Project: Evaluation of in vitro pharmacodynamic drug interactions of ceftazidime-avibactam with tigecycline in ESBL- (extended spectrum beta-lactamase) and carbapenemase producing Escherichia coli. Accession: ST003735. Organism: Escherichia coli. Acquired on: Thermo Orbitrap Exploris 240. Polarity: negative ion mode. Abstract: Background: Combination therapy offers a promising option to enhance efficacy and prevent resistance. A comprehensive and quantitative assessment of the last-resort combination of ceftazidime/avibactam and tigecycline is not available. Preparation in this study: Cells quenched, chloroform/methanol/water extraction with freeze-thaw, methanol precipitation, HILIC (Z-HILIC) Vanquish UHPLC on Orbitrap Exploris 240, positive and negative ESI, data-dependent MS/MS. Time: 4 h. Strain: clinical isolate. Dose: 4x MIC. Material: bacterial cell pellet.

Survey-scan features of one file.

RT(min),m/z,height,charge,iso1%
19.49,105.046,1.4e5,-,-
19.49,97.041,1.3e5,-,-
19.49,150.067,1.3e5,-,-
19.49,136.052,1.3e5,-,-
19.49,173.083,1.3e5,-,-
19.49,225.090,1.2e5,-,-
19.49,134.036,1.1e5,-,-
19.49,213.090,1.1e5,-,-
19.49,144.057,1.1e5,-,-
19.49,66.010,1.0e5,-,-
19.49,116.026,1.0e5,-,-
19.49,185.083,1.0e5,-,-
19.49,183.068,1.0e5,-,-
19.49,210.079,9.7e4,-,-
19.49,162.067,9.6e4,-,-
19.49,107.025,9.2e4,-,-
19.49,184.063,8.8e4,-,-
19.49,90.010,7.8e4,-,-
19.49,237.090,7.4e4,-,-
19.49,187.063,7.4e4,-,-
19.49,107.038,7.1e4,-,-
19.49,104.026,6.9e4,-,-
19.49,149.047,6.9e4,-,-
19.49,81.046,6.8e4,-,-
19.52,60.017,7.2e4,-,-
19.53,155.002,8.4e5,-,-
19.53,687.478,9.0e4,-,-
19.57,61.018,2.1e6,-,-
19.57,65.015,1.2e6,-,-
19.57,107.036,4.0e5,-,-
19.57,145.052,3.1e5,1,7
19.57,132.057,2.7e5,-,-
19.57,124.052,2.6e5,-,-
19.57,130.041,1.8e5,-,-
19.57,82.030,1.7e5,-,-
19.57,133.052,1.6e5,-,-
19.57,65.999,1.6e5,-,-
19.57,131.036,1.3e5,-,-
19.57,123.057,1.2e5,-,-
19.57,147.068,1.1e5,-,-
19.57,67.030,1.1e5,-,-
19.57,110.036,1.1e5,-,-
19.57,122.036,9.7e4,-,-
19.57,95.025,8.5e4,-,-
19.57,116.026,8.2e4,-,-
19.57,90.010,7.7e4,-,-
19.57,104.026,7.0e4,-,-
19.58,66.010,1.3e5,-,-
19.61,141.017,6.1e5,-,-
19.64,61.018,2.0e6,-,-
19.64,169.834,3.4e5,-,-
19.64,85.030,2.3e5,-,-
19.65,90.010,1.6e5,-,-
19.68,61.018,2.0e6,-,-
19.69,155.002,8.4e5,-,-
19.69,131.036,1.3e5,-,-
19.70,65.015,1.3e6,-,-
19.70,66.010,1.9e5,-,-
19.71,61.018,1.9e6,-,-
19.73,61.018,1.9e6,-,-
19.73,73.030,9.0e5,-,-
19.73,131.037,8.3e4,-,-
19.74,171.832,1.3e5,-,-
19.78,155.002,8.2e5,-,-
19.78,109.041,6.6e5,1,4
19.78,107.036,5.3e5,-,-
19.78,145.052,4.4e5,-,-
19.78,132.057,3.5e5,-,-
19.78,107.045,3.1e5,-,-
19.78,130.041,2.5e5,-,-
19.78,120.057,2.2e5,-,-
19.78,133.052,2.2e5,-,-
19.78,118.041,2.0e5,-,-
19.78,82.030,1.6e5,-,-
19.78,105.046,1.6e5,-,-
19.78,148.052,1.4e5,-,-
19.78,147.068,1.4e5,-,-
19.78,121.052,1.4e5,-,-
19.78,97.041,1.4e5,-,-
19.78,123.057,1.3e5,-,-
19.78,134.036,1.3e5,-,-
19.78,136.052,1.2e5,-,-
19.78,122.036,1.1e5,-,-
19.78,144.057,1.0e5,-,-
19.78,150.067,1.0e5,-,-
19.78,138.067,9.8e4,-,-
19.78,134.073,8.5e4,-,-
19.78,96.057,7.8e4,-,-
19.79,124.052,3.0e5,-,-
19.79,171.068,2.8e5,1,9
19.79,157.052,2.3e5,-,-
19.79,159.068,2.1e5,-,-
19.79,186.079,1.9e5,-,-
19.79,163.063,1.9e5,-,-
19.79,198.079,1.3e5,1,10
19.79,110.036,1.2e5,-,-
19.79,173.083,1.1e5,-,-
19.79,213.090,1.0e5,1,15
19.79,225.090,9.9e4,-,-
19.79,172.063,9.8e4,-,-
19.79,175.063,9.1e4,-,-
19.79,189.078,8.3e4,-,-
19.79,210.079,8.3e4,-,-
19.79,200.094,8.2e4,-,-
19.79,185.084,7.4e4,-,-
19.79,162.068,7.4e4,-,-
19.79,177.078,7.3e4,-,-
19.79,161.083,6.9e4,-,-
19.79,183.068,6.9e4,-,-
19.81,61.018,2.0e6,-,-
19.82,65.015,1.8e6,-,-
19.82,83.025,1.5e6,-,-
19.82,91.030,5.8e5,-,-
19.82,92.025,2.7e5,-,-
19.82,131.036,2.6e5,-,-
19.82,66.010,1.6e5,-,-
19.82,65.999,1.6e5,-,-
19.82,67.030,1.6e5,-,-
19.82,90.010,1.5e5,-,-
19.82,95.025,1.2e5,-,-
19.82,116.026,9.8e4,-,-
19.82,104.026,9.2e4,-,-
19.82,107.025,9.1e4,-,-
19.82,108.020,7.6e4,-,-
19.84,171.832,1.4e5,-,-
19.88,61.018,2.0e6,-,-
19.88,167.837,4.0e5,-,-
19.89,85.030,2.3e5,-,-
19.90,106.041,1.9e6,-,-
19.90,94.981,3.8e5,-,-
19.90,119.017,3.3e5,-,-
19.92,65.015,8.1e5,-,-
19.92,183.068,7.9e4,-,-
19.92,131.036,7.9e4,-,-
19.92,175.063,7.8e4,-,-
19.94,106.041,2.0e6,-,-
19.94,73.030,9.9e5,-,-
19.94,171.068,2.8e5,-,-
19.94,186.079,1.7e5,-,-
19.94,225.090,1.1e5,-,-
19.94,172.063,9.3e4,-,-
19.94,173.083,9.1e4,-,-
19.94,189.078,7.8e4,-,-
19.94,200.094,7.8e4,-,-
